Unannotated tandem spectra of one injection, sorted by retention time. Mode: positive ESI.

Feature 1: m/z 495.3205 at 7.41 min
m/z 155.0152 (100.0)
m/z 131.0745 (50.3)
m/z 493.2935 (33.8)
m/z 98.9893 (29.1)
m/z 173.0257 (16.8)
m/z 461.2679 (8.5)
m/z 103.0803 (7.4)
m/z 156.0195 (7.3)
m/z 313.2035 (6.2)
m/z 165.0944 (6.2)

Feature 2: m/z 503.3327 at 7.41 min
m/z 467.3105 (100.0)
m/z 467.8117 (70.8)
m/z 501.3860 (29.5)
m/z 500.3842 (28.6)
m/z 131.0739 (25.4)
m/z 468.3134 (25.4)
m/z 501.3517 (21.2)
m/z 501.2984 (16.6)
m/z 461.2737 (14.2)
m/z 117.0966 (9.8)
m/z 201.1008 (8.7)
m/z 120.0589 (8.6)
m/z 389.2557 (8.5)

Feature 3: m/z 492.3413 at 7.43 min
m/z 131.0748 (100.0)
m/z 155.0139 (93.8)
m/z 98.9889 (40.6)
m/z 103.0808 (28.2)
m/z 109.1075 (25.3)
m/z 165.0953 (25.0)
m/z 107.0913 (24.8)
m/z 461.2737 (22.0)
m/z 403.2321 (20.0)
m/z 95.0886 (19.8)

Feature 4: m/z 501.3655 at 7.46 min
m/z 499.3778 (100.0)
m/z 467.3096 (24.1)
m/z 87.0503 (13.3)
m/z 347.2619 (9.8)
m/z 131.0733 (8.5)
m/z 467.8145 (8.4)
m/z 108.0923 (8.0)
m/z 498.3224 (7.9)
m/z 117.0960 (7.6)
m/z 157.1226 (6.8)

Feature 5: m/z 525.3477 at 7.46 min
m/z 184.0769 (100.0)
m/z 341.3065 (77.2)
m/z 389.2146 (48.8)
m/z 353.3083 (38.4)
m/z 496.3260 (37.9)
m/z 496.8292 (27.7)
m/z 505.2955 (27.3)
m/z 159.1055 (25.1)
m/z 117.0961 (24.2)
m/z 447.2596 (24.2)
m/z 155.0149 (23.3)
m/z 342.3140 (22.0)
m/z 371.2417 (20.8)
m/z 313.2046 (20.0)
m/z 383.1883 (18.4)
m/z 233.1781 (17.3)
m/z 175.1371 (16.9)

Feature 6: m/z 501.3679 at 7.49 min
m/z 499.3770 (100.0)
m/z 499.3325 (32.1)
m/z 467.3088 (28.9)
m/z 117.0985 (22.0)
m/z 131.0768 (22.0)
m/z 87.0489 (20.6)
m/z 337.2694 (18.9)
m/z 467.8076 (15.5)
m/z 175.1351 (13.7)
m/z 498.3684 (13.7)

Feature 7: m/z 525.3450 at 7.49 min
m/z 159.1060 (100.0)
m/z 184.0776 (97.3)
m/z 341.3094 (84.2)
m/z 496.3317 (46.5)
m/z 117.0948 (45.6)
m/z 389.2151 (44.9)
m/z 313.1710 (28.2)
m/z 331.1826 (26.4)
m/z 389.2467 (26.0)
m/z 447.2596 (26.0)
m/z 115.0801 (22.8)
m/z 505.2990 (21.4)
m/z 506.3191 (20.3)
m/z 496.8414 (19.4)
m/z 175.1391 (19.0)
m/z 523.3290 (19.0)
m/z 145.0915 (18.5)
m/z 86.1021 (18.1)

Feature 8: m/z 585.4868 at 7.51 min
m/z 279.2358 (100.0)
m/z 261.2247 (27.9)
m/z 297.2468 (24.2)
m/z 280.2390 (19.8)
m/z 95.0908 (10.9)
m/z 235.2090 (9.8)
m/z 109.1066 (9.6)
m/z 123.1218 (9.5)
m/z 253.2200 (8.9)
m/z 583.3607 (8.6)
m/z 567.4649 (7.9)
m/z 217.1995 (7.8)
m/z 161.1375 (7.7)
m/z 135.1205 (7.3)
m/z 131.0757 (7.3)
m/z 121.1059 (7.1)
m/z 243.2119 (6.8)
m/z 137.1377 (6.8)
m/z 298.2477 (6.4)
m/z 262.2276 (6.2)
m/z 81.0759 (5.4)
m/z 583.8649 (5.1)
m/z 147.1219 (5.1)
m/z 151.1523 (5.1)
m/z 133.1060 (4.6)
m/z 149.1372 (4.2)
m/z 547.3523 (4.1)

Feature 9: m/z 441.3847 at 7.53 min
m/z 163.1530 (100.0)
m/z 203.1831 (87.2)
m/z 135.1215 (83.3)
m/z 175.1529 (68.8)
m/z 161.1374 (68.5)
m/z 215.1836 (64.3)
m/z 133.1065 (64.2)
m/z 229.1994 (64.1)
m/z 423.3658 (62.4)
m/z 147.1219 (62.1)
m/z 121.1056 (60.2)
m/z 95.0904 (59.8)
m/z 177.1693 (54.3)
m/z 189.1674 (53.4)
m/z 149.1384 (50.8)
m/z 201.1662 (48.0)
m/z 109.1053 (47.3)
m/z 247.2091 (45.2)
m/z 123.1213 (44.4)
m/z 107.0914 (43.3)
m/z 119.0904 (42.9)
m/z 187.1519 (42.8)
m/z 191.1839 (41.1)
m/z 159.1216 (40.5)
m/z 221.1931 (36.9)
m/z 145.1065 (34.9)
m/z 173.1371 (33.5)
m/z 219.1779 (27.4)

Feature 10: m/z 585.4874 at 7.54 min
m/z 279.2354 (100.0)
m/z 261.2244 (30.5)
m/z 297.2450 (30.1)
m/z 280.2376 (24.6)
m/z 95.0915 (13.6)
m/z 253.2191 (12.9)
m/z 131.0770 (12.2)
m/z 123.1218 (11.8)
m/z 243.2156 (11.1)
m/z 147.1227 (9.9)
m/z 109.1072 (9.7)
m/z 235.2088 (9.6)
m/z 217.1992 (9.3)
m/z 583.3583 (9.3)
m/z 567.4598 (7.8)
m/z 135.1212 (7.6)
m/z 165.1336 (7.4)
m/z 262.2283 (7.2)
m/z 137.1355 (7.1)
m/z 81.0754 (6.6)
m/z 298.2464 (6.4)
m/z 121.1065 (6.1)
m/z 151.1142 (5.9)
m/z 583.8673 (5.7)
m/z 163.1531 (5.4)
m/z 173.1247 (4.9)
m/z 568.4665 (4.8)
m/z 218.2023 (4.8)

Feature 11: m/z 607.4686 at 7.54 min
m/z 337.2359 (100.0)
m/z 338.2427 (22.8)
m/z 165.0934 (18.9)
m/z 293.2122 (17.8)
m/z 177.1336 (11.8)
m/z 175.1334 (11.6)
m/z 207.1062 (9.5)
m/z 605.3654 (9.0)
m/z 605.4106 (8.4)
m/z 163.0791 (7.6)
m/z 131.0745 (7.3)
m/z 117.0950 (6.1)
m/z 605.8781 (6.1)
m/z 125.1001 (5.2)
m/z 339.2494 (5.0)
m/z 161.1370 (4.2)
m/z 279.2388 (4.1)

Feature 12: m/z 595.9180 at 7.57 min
m/z 117.0954 (100.0)
m/z 175.1381 (77.6)
m/z 562.3683 (41.7)
m/z 103.0448 (40.1)
m/z 233.1791 (39.5)
m/z 462.2734 (38.3)
m/z 562.8777 (35.4)
m/z 403.3556 (32.8)
m/z 151.0777 (32.6)
m/z 131.0757 (31.8)
m/z 593.3476 (28.9)
m/z 176.1401 (26.5)
m/z 592.3952 (25.9)
m/z 313.1998 (24.0)
m/z 389.2456 (23.0)
m/z 157.1285 (21.8)
m/z 569.3763 (21.8)
m/z 99.0850 (21.2)
m/z 108.0911 (20.2)
m/z 205.1096 (18.7)
m/z 59.0574 (18.5)
m/z 419.2234 (17.1)
m/z 208.0670 (16.9)
m/z 123.0450 (16.3)
m/z 87.0484 (15.9)
m/z 159.1237 (15.7)
m/z 83.0918 (15.3)
m/z 447.2931 (15.3)

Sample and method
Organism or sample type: Mus musculus
MS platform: impact
Time: day 64 post-infection
Method: LC-MS C18 positive ESI, maXis Impact
Infection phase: post
Material: feces
Treatment: uninfected control
Health: healthy
Extract: 50% methanol
Latitude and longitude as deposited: 32.84 N, 117.26 W
Keywords: Chagas, fecal, Trypanosoma cruzi
